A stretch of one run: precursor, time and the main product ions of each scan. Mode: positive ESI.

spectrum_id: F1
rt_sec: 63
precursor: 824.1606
mz_values: [622.0310, 203.1385, 623.0299, 132.1024, 624.0470, 157.1353]
intensity_values: [100, 27, 14, 8, 3, 2]

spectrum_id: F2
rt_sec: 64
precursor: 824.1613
mz_values: [622.0281, 203.1395, 623.0322, 132.1022, 157.1333, 204.1422, 624.0383, 621.9255]
intensity_values: [100, 32, 14, 7, 4, 2, 2, 2]

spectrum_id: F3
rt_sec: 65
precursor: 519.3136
mz_values: [242.1492, 243.1344, 197.1264, 132.1013, 260.1601, 244.1341, 198.1306, 225.1235, 261.1610, 196.1460, 219.0951, 242.0909, 86.0957, 213.0890, 214.1529, 141.0596, 83.0629, 284.1078, 101.0688, 129.0690, 132.0725, 163.0627]
intensity_values: [100, 65, 51, 37, 28, 9, 9, 7, 6, 5, 5, 4, 4, 4, 3, 3, 3, 3, 3, 3, 3, 3]

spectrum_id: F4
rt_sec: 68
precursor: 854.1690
mz_values: [233.1481, 622.0297, 234.1517, 215.1379, 132.1012, 623.0376, 229.1501, 188.1413, 621.9614, 187.1380, 261.1606]
intensity_values: [100, 18, 13, 11, 8, 6, 3, 3, 3, 3, 2]

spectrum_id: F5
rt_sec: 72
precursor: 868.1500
mz_values: [622.0286, 247.1267, 201.1243, 623.0330, 229.1182, 249.1233, 187.1083, 212.0900, 230.1057, 733.1708, 621.9229, 624.0377, 188.1142, 457.1611, 282.1382, 132.0959, 246.1419, 250.0954]
intensity_values: [100, 70, 31, 26, 15, 10, 10, 10, 9, 8, 6, 6, 6, 6, 5, 5, 5, 5]

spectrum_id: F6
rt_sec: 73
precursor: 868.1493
mz_values: [622.0229, 247.1297, 623.0314, 201.1223, 229.1219, 187.1031, 248.1339, 357.1521, 134.1026, 212.0979, 405.0246, 627.1683, 664.0671, 624.0557, 644.0046, 317.1942, 561.2276, 203.0916]
intensity_values: [100, 34, 15, 9, 8, 5, 5, 4, 4, 4, 4, 3, 3, 3, 3, 3, 3, 3]

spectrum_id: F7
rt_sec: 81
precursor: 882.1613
mz_values: [243.1333, 261.1479, 197.1249, 244.1340, 225.1221, 622.0262, 133.1115, 242.0928, 259.0973, 282.1502, 390.2913, 243.0940, 740.6104, 262.1396, 242.1563, 256.9447, 102.0576]
intensity_values: [100, 27, 23, 11, 9, 5, 4, 3, 3, 3, 3, 3, 3, 3, 3, 3, 2]

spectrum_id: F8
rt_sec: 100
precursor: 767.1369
mz_values: [622.0317, 623.0374, 146.1223, 621.9059, 687.1683, 218.1435]
intensity_values: [100, 12, 11, 3, 2, 2]

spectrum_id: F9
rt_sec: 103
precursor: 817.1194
mz_values: [196.0983, 622.0289, 179.0698, 136.0775, 623.0349, 624.0222, 136.0603, 180.0754, 198.1152, 137.0592, 621.9285, 283.1358, 253.1131, 151.0768, 59.0054, 196.0560, 119.0462]
intensity_values: [100, 87, 27, 26, 20, 15, 12, 9, 7, 7, 7, 6, 6, 5, 5, 5, 5]

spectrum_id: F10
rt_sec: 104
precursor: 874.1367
mz_values: [253.1179, 622.0269, 166.0853, 254.1200, 207.1138, 623.0311, 253.0812, 255.1266, 235.1040, 621.9391, 167.0889, 121.0869]
intensity_values: [100, 57, 30, 20, 19, 10, 6, 5, 5, 3, 3, 2]

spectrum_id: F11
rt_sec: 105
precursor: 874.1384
mz_values: [253.1169, 622.0274, 166.0846, 207.1121, 254.1200, 623.0367, 235.1107, 120.0804, 167.0873, 255.1315]
intensity_values: [100, 61, 29, 17, 12, 8, 6, 5, 4, 3]

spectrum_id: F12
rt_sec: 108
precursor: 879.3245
mz_values: [253.1167, 254.1215, 623.0414, 255.1255, 145.0503, 166.0864, 622.0307, 120.0773, 162.0748, 275.0803, 208.1146, 235.1129]
intensity_values: [100, 25, 16, 15, 11, 11, 8, 7, 5, 5, 5, 5]

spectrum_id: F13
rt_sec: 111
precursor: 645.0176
mz_values: [627.3174, 645.0135, 163.0573, 127.0382, 141.0551, 242.1446, 460.1840, 336.0041, 308.1540, 642.4896]
intensity_values: [100, 78, 63, 62, 62, 61, 51, 48, 47, 45]

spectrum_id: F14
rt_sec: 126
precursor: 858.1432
mz_values: [622.0308, 237.1215, 166.0873, 623.0226, 164.0748, 235.1097, 238.1300, 120.0812, 187.1065, 191.1188, 127.0844, 236.0774]
intensity_values: [100, 51, 43, 11, 6, 5, 5, 3, 3, 2, 2, 2]

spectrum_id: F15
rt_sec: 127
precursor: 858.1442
mz_values: [622.0286, 237.1236, 166.0867, 623.0280, 191.1159, 167.0892, 624.0313, 235.1121, 238.1257, 621.9293]
intensity_values: [100, 42, 40, 12, 5, 5, 4, 4, 4, 4]

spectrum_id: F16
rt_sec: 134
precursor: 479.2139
mz_values: [233.1293, 136.0758, 207.1124, 219.0995, 261.1216, 235.1113, 154.0947, 182.0872, 208.1178, 148.0610, 234.1294, 332.1675, 137.0796, 183.0795, 236.1078, 130.0475, 286.1049, 382.1607, 238.1246, 210.1215, 173.0842, 199.0664]
intensity_values: [100, 57, 31, 27, 25, 18, 16, 16, 13, 12, 12, 8, 8, 7, 7, 6, 6, 6, 6, 6, 6, 6]

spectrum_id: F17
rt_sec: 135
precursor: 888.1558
mz_values: [267.1325, 166.0852, 268.1357, 622.0228, 249.1210, 221.1293, 250.1255]
intensity_values: [100, 29, 15, 8, 8, 5, 3]

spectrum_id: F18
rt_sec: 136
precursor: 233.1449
mz_values: [110.0710, 156.0748, 111.0723, 157.0791, 83.0617, 95.0598, 93.0425, 87.1010, 185.1627, 110.0378, 164.1136, 155.0697, 173.0824, 98.0303, 84.0774, 160.0878, 209.1333, 165.1165, 120.0799]
intensity_values: [100, 53, 15, 12, 10, 8, 8, 5, 4, 4, 3, 3, 3, 3, 3, 3, 3, 3, 3]

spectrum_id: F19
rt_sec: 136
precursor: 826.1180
mz_values: [622.0300, 188.0711, 205.0968, 623.0328, 189.0735, 206.1022, 146.0623]
intensity_values: [100, 52, 18, 12, 6, 4, 2]

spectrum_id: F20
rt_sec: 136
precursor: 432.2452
mz_values: [119.0823, 230.1112, 195.0730, 197.1299, 188.0698, 140.0671, 178.0498, 186.0832, 202.1214, 343.1995, 216.0951, 146.0622, 141.0628, 84.0427, 150.0578, 237.1230, 231.1181, 86.0946, 195.1098, 169.0631, 187.1138, 145.0989]
intensity_values: [100, 60, 37, 22, 21, 18, 17, 17, 16, 14, 14, 12, 11, 11, 11, 10, 9, 8, 8, 8, 8, 8]

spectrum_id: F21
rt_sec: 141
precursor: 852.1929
mz_values: [231.1702, 622.0288, 229.1549, 232.1721, 623.0336, 116.0688, 185.1631]
intensity_values: [100, 52, 26, 18, 8, 4, 2]

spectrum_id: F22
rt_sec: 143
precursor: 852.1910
mz_values: [231.1691, 622.0268, 232.1739, 229.1529, 623.0256, 132.1017, 116.0687, 185.1624, 230.1561, 233.1786, 624.0347]
intensity_values: [100, 42, 17, 11, 7, 6, 5, 4, 2, 2, 2]

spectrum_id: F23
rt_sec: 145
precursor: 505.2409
mz_values: [217.1325, 261.1183, 147.0767, 244.0900, 227.0651, 120.0835, 245.1296, 262.1153, 187.1103, 218.1414, 185.0583, 202.0856, 130.0524, 157.1319, 245.0967, 136.0625, 129.1026, 189.1132, 246.1346, 298.1307, 359.1534, 360.1825]
intensity_values: [100, 25, 20, 20, 17, 17, 15, 14, 12, 12, 11, 11, 11, 10, 9, 8, 8, 7, 7, 7, 6, 6]

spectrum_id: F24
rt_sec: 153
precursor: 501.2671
mz_values: [187.1086, 185.0908, 274.1385, 228.1381, 183.1119, 157.0954, 169.0938, 143.1217, 129.0647, 286.1743, 229.1376, 287.1743, 216.0982, 120.0796, 186.0921, 211.1038, 188.1094, 254.1183, 171.0849, 315.1706, 240.1248, 200.1301]
intensity_values: [100, 26, 24, 17, 16, 14, 14, 12, 11, 10, 10, 9, 9, 9, 9, 8, 7, 7, 6, 6, 6, 6]

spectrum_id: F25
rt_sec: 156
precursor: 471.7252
mz_values: [200.1023, 313.1847, 161.0918, 136.0764, 182.0911, 429.1898, 296.1613, 110.0728, 209.1039, 185.1279, 212.1004, 228.1349, 365.1504, 268.1631, 295.1751, 280.1412, 455.2570, 172.1074, 262.1275, 238.1199, 355.1577, 155.0830]
intensity_values: [100, 88, 69, 49, 46, 46, 42, 35, 34, 32, 32, 27, 26, 26, 25, 24, 24, 23, 20, 20, 17, 17]

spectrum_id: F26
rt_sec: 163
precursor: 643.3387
mz_values: [242.1493, 274.1391, 177.0857, 384.1844, 370.2055, 131.1176, 225.1239, 258.1455, 240.1037, 402.1929, 257.1180, 259.1422, 169.0947, 275.1425, 185.0977, 212.1048, 251.1542, 209.0952, 110.0681, 158.0909, 129.1017, 226.1247]
intensity_values: [100, 63, 43, 37, 35, 24, 24, 20, 20, 19, 18, 14, 14, 14, 14, 14, 13, 13, 13, 13, 13, 12]

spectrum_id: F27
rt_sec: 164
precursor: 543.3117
mz_values: [197.1277, 169.1329, 234.1077, 147.0772, 310.2128, 198.1315, 170.1375, 217.0803, 347.1911, 201.1227, 130.0507, 543.3126, 235.1102, 216.0970, 397.2450, 213.1558, 311.2125, 329.1795, 185.1601, 129.1028, 379.2285, 169.0966]
intensity_values: [100, 96, 48, 22, 14, 13, 12, 12, 10, 9, 9, 6, 5, 4, 4, 3, 3, 3, 3, 3, 3, 2]

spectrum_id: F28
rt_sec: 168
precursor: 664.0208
mz_values: [418.1934, 234.1075, 147.0775, 157.1359, 217.0825, 185.1296, 130.0506, 419.1859, 446.2642, 298.2141, 235.1145, 228.1372, 257.1250, 385.1791, 189.0938, 216.0973, 129.1037, 101.0713, 298.1861, 254.1189, 185.1001, 199.0777]
intensity_values: [100, 82, 35, 27, 22, 21, 21, 17, 17, 15, 13, 12, 12, 11, 11, 10, 10, 10, 9, 9, 9, 9]

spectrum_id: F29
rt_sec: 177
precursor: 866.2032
mz_values: [245.1849, 622.0318, 246.1865, 86.0950, 247.1707, 623.0368]
intensity_values: [100, 24, 19, 7, 2, 2]

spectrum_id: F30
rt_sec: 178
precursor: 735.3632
mz_values: [380.1812, 285.1545, 199.1079, 381.1845, 356.1923, 171.1109, 328.1962, 186.0858, 451.2231, 158.0915, 257.1232, 283.1298, 357.1972, 362.1712, 735.3667, 453.2436, 286.1534, 498.2691, 242.1451, 382.1878, 385.1837, 240.0988]
intensity_values: [100, 44, 36, 29, 28, 20, 14, 14, 11, 11, 11, 11, 11, 10, 8, 7, 6, 6, 6, 5, 5, 5]

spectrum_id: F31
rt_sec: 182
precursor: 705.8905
mz_values: [275.1321, 147.0746, 258.1100, 257.1208, 421.2026, 705.8865, 313.1815, 276.1328, 524.2788, 402.2295, 242.1488, 157.1308, 371.1880, 453.2461, 697.3856, 512.2941, 388.2112, 101.0665, 704.3590, 703.3578, 702.3728, 228.1313]
intensity_values: [100, 56, 55, 52, 48, 43, 33, 29, 27, 24, 24, 20, 19, 18, 17, 15, 15, 13, 13, 13, 12, 12]

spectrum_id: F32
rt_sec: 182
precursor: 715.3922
mz_values: [288.1504, 485.2726, 226.1144, 375.1869, 242.1479, 354.1689, 260.1617, 486.2809, 256.1237, 169.0963, 376.1851, 227.1163, 229.1266, 129.1018, 289.1625, 228.1310, 244.1269, 370.2036, 185.1260, 313.2103, 243.1359, 147.0755]
intensity_values: [100, 73, 58, 56, 56, 38, 37, 34, 28, 28, 26, 25, 23, 22, 21, 19, 19, 19, 18, 18, 18, 17]

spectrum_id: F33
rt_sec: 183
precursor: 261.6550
mz_values: [136.0751, 175.1177, 91.0552, 137.0765, 119.0504, 112.0885, 120.0798, 206.0925, 107.0462, 158.0916, 181.0970, 95.0598, 229.1515, 228.1706, 115.0874, 103.0541, 185.1055, 138.0682, 212.1283, 225.1725, 113.0716, 147.0399]
intensity_values: [100, 22, 11, 10, 9, 8, 7, 7, 4, 4, 4, 4, 4, 3, 3, 2, 2, 2, 2, 2, 2, 2]

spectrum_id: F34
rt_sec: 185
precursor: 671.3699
mz_values: [186.0879, 272.1589, 285.1562, 242.1509, 240.0960, 169.0971, 257.1250, 368.1536, 370.2098, 243.1335, 185.1257, 371.1650, 187.0917, 175.1104, 212.1002, 240.1306, 384.2231, 260.1581, 339.2012, 141.0650, 286.1694, 268.1693]
intensity_values: [100, 82, 76, 47, 46, 25, 24, 23, 21, 21, 20, 16, 16, 15, 14, 14, 14, 14, 13, 13, 13, 13]

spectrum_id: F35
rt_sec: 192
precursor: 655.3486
mz_values: [653.3608, 399.2609, 285.1537, 385.2409, 384.2238, 258.1081, 581.3228, 613.3316, 211.1433, 450.2294, 199.1449, 653.3138, 359.1591, 147.0763, 257.1262, 482.2454, 386.2531, 226.1179, 261.1198, 244.1337, 339.2016, 324.2246]
intensity_values: [100, 88, 80, 72, 60, 41, 41, 37, 37, 33, 33, 32, 31, 30, 29, 29, 28, 28, 27, 25, 24, 23]

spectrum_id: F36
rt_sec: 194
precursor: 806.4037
mz_values: [350.1714, 457.2417, 437.2014, 806.4012, 351.1727, 169.0965, 344.1601, 439.2309, 228.1356, 458.2427, 202.0836, 256.1291, 438.2072, 256.1667, 412.2151, 370.2074, 429.2454, 440.2201, 185.0928, 315.1669, 625.3311, 253.1203]
intensity_values: [100, 31, 25, 20, 19, 14, 10, 10, 9, 8, 8, 8, 7, 7, 6, 6, 6, 6, 6, 6, 5, 5]

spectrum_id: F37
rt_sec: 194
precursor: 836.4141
mz_values: [350.1698, 836.4081, 487.2496, 202.0832, 437.2032, 351.1744, 400.2226, 469.2441, 286.1760, 315.1631, 228.1320, 488.2589, 655.3440, 169.0938, 219.1099, 173.0947, 470.2403, 256.1284, 567.2776, 818.4029, 664.3220, 819.3718]
intensity_values: [100, 42, 41, 33, 31, 20, 15, 14, 14, 13, 13, 12, 12, 12, 12, 11, 10, 9, 9, 8, 7, 7]

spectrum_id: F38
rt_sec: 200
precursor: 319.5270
mz_values: [110.0713, 156.0763, 251.1496, 166.0603, 178.1315, 183.1479, 120.0811, 234.1220, 223.1538, 86.0941, 316.1768, 211.1438, 111.0710, 129.0998, 255.1516, 252.1505, 142.0307, 155.0928, 157.0761, 233.1446, 138.0668, 208.1616]
intensity_values: [100, 85, 49, 22, 18, 17, 16, 12, 11, 10, 10, 10, 10, 9, 9, 8, 7, 7, 6, 6, 5, 5]

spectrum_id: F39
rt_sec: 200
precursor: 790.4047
mz_values: [300.1904, 491.2231, 276.1322, 790.4070, 404.1913, 387.2227, 473.2136, 515.2803, 216.0967, 492.2260, 301.1937, 474.1985, 169.0977, 479.2464, 120.0798, 165.0998, 372.1478, 659.3124, 497.2708, 405.1948, 463.2296, 256.1273]
intensity_values: [100, 86, 74, 64, 58, 46, 24, 24, 21, 19, 18, 16, 16, 15, 15, 15, 15, 14, 13, 13, 10, 10]

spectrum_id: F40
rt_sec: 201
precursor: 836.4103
mz_values: [421.2064, 836.4127, 655.3394, 416.2117, 422.2065, 240.1349, 284.1588, 584.3024, 169.0972, 535.2516, 567.2795, 354.1725, 656.3378, 302.1707, 513.2658, 212.1014, 638.3169, 637.3327, 189.0858, 585.3038, 228.1346, 496.2413]
intensity_values: [100, 28, 23, 20, 19, 13, 11, 11, 11, 11, 10, 9, 8, 8, 7, 7, 7, 6, 6, 5, 5, 4]

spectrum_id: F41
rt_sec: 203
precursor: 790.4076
mz_values: [421.2071, 790.4082, 609.3336, 240.1332, 370.2074, 422.2095, 129.1014, 521.2711, 538.2983, 169.0961, 467.2618, 535.2474, 592.3052, 212.1029, 256.1640, 228.1329, 450.2326, 354.1777, 610.3356, 396.2249, 496.2500, 283.1382]
intensity_values: [100, 38, 27, 24, 24, 23, 21, 18, 18, 14, 12, 12, 12, 11, 11, 11, 11, 11, 10, 9, 9, 9]

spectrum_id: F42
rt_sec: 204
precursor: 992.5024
mz_values: [494.2255, 992.5034, 495.2281, 242.1482, 581.2523, 373.2459, 499.2922, 257.1230, 582.2628, 234.1085, 260.1648, 641.3647, 368.1951, 476.2087, 846.4572, 676.3591, 524.2781, 808.3762, 374.2439, 261.1426, 299.1702, 990.5326]
intensity_values: [100, 53, 38, 28, 21, 19, 11, 10, 10, 8, 8, 8, 7, 7, 7, 7, 6, 6, 6, 6, 6, 6]

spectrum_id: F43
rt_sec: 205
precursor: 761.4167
mz_values: [242.1490, 449.2399, 313.1841, 373.2447, 197.1307, 311.1677, 382.2115, 268.1647, 129.1016, 563.2910, 450.2408, 169.1345, 410.2392, 354.1718, 171.1510, 243.1566, 226.1190, 136.0770, 356.2177, 187.1087, 199.1455, 580.3452]
intensity_values: [100, 63, 54, 41, 35, 34, 29, 27, 26, 24, 24, 22, 22, 22, 20, 20, 19, 18, 15, 15, 15, 14]

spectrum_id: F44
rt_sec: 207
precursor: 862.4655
mz_values: [479.2509, 862.4644, 480.2540, 384.2250, 481.2800, 580.3431, 311.1712, 593.2954, 681.3916, 298.1775, 283.1288, 563.3178, 270.1822, 366.1668, 214.1189, 499.2885, 410.2401, 197.1258, 171.1139, 464.2521, 594.3021, 169.1342]
intensity_values: [100, 50, 31, 30, 29, 29, 25, 23, 20, 18, 17, 16, 15, 14, 13, 13, 13, 12, 11, 9, 8, 8]

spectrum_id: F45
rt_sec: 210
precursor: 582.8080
mz_values: [185.1638, 187.1433, 213.1594, 215.1378, 129.1013, 86.0968, 110.0707, 141.1016, 314.2044, 120.0783, 469.2573, 433.1903, 465.7253, 296.1329, 262.1389, 533.2909, 186.1654, 296.1944, 201.1258, 335.6764, 169.0969, 244.1268]
intensity_values: [100, 46, 44, 24, 24, 17, 16, 15, 14, 13, 12, 11, 11, 11, 10, 10, 9, 9, 8, 8, 8, 8]

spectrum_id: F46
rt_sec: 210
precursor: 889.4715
mz_values: [470.2941, 420.1852, 889.4733, 743.4074, 471.2997, 421.2039, 630.3251, 292.1293, 598.3513, 324.2294, 211.1437, 260.1599, 744.4041, 257.1244, 339.2003, 183.1459, 136.0749, 293.1343, 469.2721, 381.2429, 382.1724, 535.2589]
intensity_values: [100, 55, 50, 35, 31, 28, 24, 23, 21, 18, 17, 15, 15, 14, 14, 9, 8, 8, 7, 7, 7, 7]

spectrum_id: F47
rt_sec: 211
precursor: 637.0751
mz_values: [185.1644, 213.1587, 136.0745, 239.1003, 129.1025, 186.1664, 637.0656, 227.1750, 86.0933, 199.1783, 240.1017, 159.0901, 214.1588, 147.0762, 294.1426, 226.1172, 145.0618, 213.1303, 635.3706, 274.1010, 201.1200, 222.0726]
intensity_values: [100, 49, 47, 32, 18, 12, 11, 10, 10, 9, 9, 9, 9, 8, 7, 7, 7, 6, 5, 5, 5, 5]

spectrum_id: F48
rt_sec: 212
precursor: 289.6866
mz_values: [110.0711, 202.0845, 160.0762, 183.1483, 269.1605, 211.1427, 209.1378, 237.1377, 132.0811, 220.1052, 156.0770, 166.0551, 270.1615, 86.0934, 111.0711, 93.0460, 164.1223, 159.0932, 223.1523, 251.1485, 185.1603, 184.1538]
intensity_values: [100, 30, 17, 15, 15, 10, 9, 8, 8, 7, 7, 6, 6, 6, 5, 5, 5, 5, 5, 5, 4, 4]

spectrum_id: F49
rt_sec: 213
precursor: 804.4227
mz_values: [401.2382, 804.4178, 404.1918, 270.1440, 402.2370, 383.2267, 169.0975, 219.1103, 572.2845, 555.2525, 233.1466, 515.2807, 673.3303, 290.1489, 484.2210, 257.1258, 359.1644, 283.1406, 656.3100, 376.1946, 501.2408, 384.2281]
intensity_values: [100, 41, 32, 22, 21, 19, 17, 17, 17, 16, 14, 13, 12, 12, 11, 10, 10, 9, 9, 8, 8, 8]

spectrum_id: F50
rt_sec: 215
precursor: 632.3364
mz_values: [226.1181, 354.1768, 279.1329, 129.1037, 120.0800, 376.1837, 632.3381, 389.2162, 217.1338, 248.1400, 211.1445, 173.1277, 302.1499, 185.1646, 243.1442, 228.1358, 501.2483, 84.0447, 141.1021, 227.1211, 198.1212, 239.1099]
intensity_values: [100, 63, 46, 40, 39, 39, 26, 26, 24, 22, 21, 19, 19, 18, 18, 17, 16, 15, 15, 15, 15, 15]

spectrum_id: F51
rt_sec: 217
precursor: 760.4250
mz_values: [471.2528, 472.2533, 226.1188, 760.4188, 397.2452, 646.3468, 469.3092, 279.1318, 454.2342, 201.1219, 340.1592, 758.4279, 757.3951, 315.1617, 452.2808, 473.2723, 581.2922, 280.1363, 246.1458, 341.1491, 228.1310, 217.1222]
intensity_values: [100, 24, 14, 11, 9, 8, 8, 8, 7, 6, 5, 5, 5, 5, 4, 4, 4, 4, 4, 4, 3, 3]

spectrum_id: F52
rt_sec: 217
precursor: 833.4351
mz_values: [399.2600, 435.1866, 211.1430, 307.1296, 833.4432, 400.2600, 645.3259, 183.1487, 758.4079, 527.3184, 279.1327, 324.2277, 339.2027, 436.1896, 189.1237, 509.3030, 532.2372, 759.4062, 101.0708, 413.2732, 136.0751, 272.1224]
intensity_values: [100, 44, 38, 25, 23, 22, 21, 19, 18, 16, 15, 15, 11, 11, 10, 9, 8, 8, 8, 6, 6, 5]

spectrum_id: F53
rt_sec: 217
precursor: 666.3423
mz_values: [435.2324, 446.1696, 563.2897, 203.0823, 436.2350, 443.7619, 666.3459, 244.0897, 332.1260, 347.0991, 211.1434, 564.2957, 656.3011, 407.1918, 418.1721, 543.2234, 639.2784, 183.1492, 233.0577, 447.1747, 175.0863, 213.1593]
intensity_values: [100, 63, 43, 40, 27, 27, 26, 26, 26, 24, 20, 17, 16, 15, 14, 14, 14, 13, 13, 13, 12, 12]

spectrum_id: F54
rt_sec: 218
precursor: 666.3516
mz_values: [435.2405, 563.2994, 446.1773, 443.7675, 203.0873, 332.1331, 666.3544, 244.0970, 436.2415, 175.0927, 347.1065, 444.2706, 564.3071, 418.1824, 401.1524, 447.1775, 183.1500, 211.1460, 407.1996, 233.0615, 226.0850, 102.0563]
intensity_values: [100, 73, 62, 46, 40, 40, 39, 38, 23, 21, 21, 18, 17, 17, 15, 13, 13, 13, 12, 11, 11, 11]

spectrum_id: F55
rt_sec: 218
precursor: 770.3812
mz_values: [366.1710, 292.1328, 479.2564, 405.2171, 367.1742, 185.0940, 136.0757, 293.1333, 269.1162, 275.1041, 300.1953, 211.1444, 770.3856, 480.2603, 181.1031, 129.1067, 183.1495, 120.0805, 298.1755, 215.1397, 406.2192, 244.1273]
intensity_values: [100, 71, 24, 22, 22, 18, 15, 13, 11, 10, 10, 9, 9, 9, 8, 6, 5, 5, 5, 5, 5, 4]

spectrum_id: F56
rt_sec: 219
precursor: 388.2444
mz_values: [120.0823, 129.1044, 183.1532, 342.2407, 136.0776, 211.1467, 207.1159, 121.0843, 245.1881, 200.1428, 225.1745, 269.1629, 292.1374, 217.0953, 245.1277, 110.0757, 169.0955, 254.1553, 103.0591, 86.0958, 115.0851, 217.1326]
intensity_values: [100, 45, 30, 18, 17, 17, 13, 9, 9, 8, 7, 6, 6, 5, 5, 5, 5, 4, 4, 4, 4, 4]

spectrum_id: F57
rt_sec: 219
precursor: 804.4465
mz_values: [314.2173, 804.4482, 491.2419, 401.2532, 276.1425, 405.2224, 404.2039, 169.1026, 185.1700, 492.2476, 216.1058, 372.1654, 529.3156, 120.0847, 257.1347, 473.2256, 474.2185, 659.3376, 402.2618, 256.1364, 514.3043, 213.1657]
intensity_values: [100, 63, 49, 46, 43, 35, 34, 22, 20, 19, 19, 16, 16, 16, 15, 14, 13, 13, 13, 13, 12, 12]

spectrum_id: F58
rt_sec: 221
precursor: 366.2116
mz_values: [120.0832, 103.0559, 121.0887, 207.1197, 173.1349, 219.1376, 132.1035, 162.0940, 110.0723, 144.0838, 201.1263, 172.0800, 146.0646, 217.1448, 159.1215, 180.1139, 91.0536, 174.1314, 159.0942, 112.0887, 138.0871, 130.0539]
intensity_values: [100, 23, 10, 10, 8, 7, 6, 5, 5, 4, 4, 4, 3, 3, 3, 3, 3, 3, 3, 2, 2, 2]

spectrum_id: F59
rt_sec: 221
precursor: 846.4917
mz_values: [463.2676, 846.4908, 211.1510, 438.2476, 665.4219, 282.1897, 384.2371, 594.3796, 464.2657, 183.1534, 481.2900, 577.3498, 242.1599, 257.1303, 666.4101, 270.1856, 566.3765, 214.1235, 370.2202, 136.0773, 325.1970, 465.2780]
intensity_values: [100, 50, 29, 29, 27, 27, 27, 26, 24, 23, 23, 22, 18, 18, 16, 16, 16, 16, 15, 14, 13, 13]

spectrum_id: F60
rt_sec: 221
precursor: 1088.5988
mz_values: [1088.5984, 739.4286, 740.4304, 626.3438, 407.2390, 485.2876, 498.2739, 370.2190, 741.4374, 242.1571, 711.4300, 685.3955, 611.3738, 438.2519, 385.1966, 722.4053, 591.3237, 984.5434, 279.1798, 594.3289, 712.4317, 257.1324]
intensity_values: [100, 97, 38, 22, 16, 15, 11, 9, 9, 8, 8, 8, 8, 7, 7, 7, 7, 7, 6, 6, 6, 6]

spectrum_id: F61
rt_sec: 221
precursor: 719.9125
mz_values: [316.1951, 226.1256, 719.9090, 120.0847, 354.1803, 350.1882, 227.1232, 257.1381, 211.1483, 171.1180, 300.1947, 242.1626, 129.1060, 317.1964, 444.2528, 258.1148, 407.2441, 186.1217, 389.1799, 229.1323, 276.1375, 169.1010]
intensity_values: [100, 34, 31, 23, 17, 15, 14, 14, 14, 13, 13, 13, 12, 11, 11, 11, 11, 10, 10, 10, 10, 10]

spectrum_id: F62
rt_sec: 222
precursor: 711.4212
mz_values: [300.1924, 711.4189, 561.8240, 414.2351, 562.3273, 211.1447, 301.1967, 610.3515, 666.8929, 610.8534, 347.1394, 183.1500, 415.2357, 667.3925, 553.3092, 435.2371, 708.3392, 325.1876, 553.8152, 652.8986, 448.2610, 702.9037]
intensity_values: [100, 55, 30, 27, 17, 17, 15, 15, 13, 11, 11, 10, 8, 8, 7, 7, 7, 7, 7, 7, 7, 6]

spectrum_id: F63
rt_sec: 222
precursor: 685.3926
mz_values: [413.2796, 183.1508, 211.1450, 370.1752, 273.1229, 282.1847, 483.2592, 455.2646, 554.2982, 380.1852, 414.2826, 536.2901, 255.1115, 685.3942, 466.2368, 353.1487, 537.2785, 325.1873, 484.2632, 371.1792, 555.2956, 327.1317]
intensity_values: [100, 66, 59, 55, 53, 49, 40, 35, 34, 30, 21, 17, 17, 16, 16, 15, 15, 14, 13, 12, 12, 12]

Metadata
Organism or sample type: Mus musculus
Acquired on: maXis
Material: stomach
Method: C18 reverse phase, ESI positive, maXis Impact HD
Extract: methanol-water (7:3)
Health: healthy
Treatment: vehicle gavage
Background: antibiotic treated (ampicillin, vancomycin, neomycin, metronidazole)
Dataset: Antibiotic Mice All Tissue
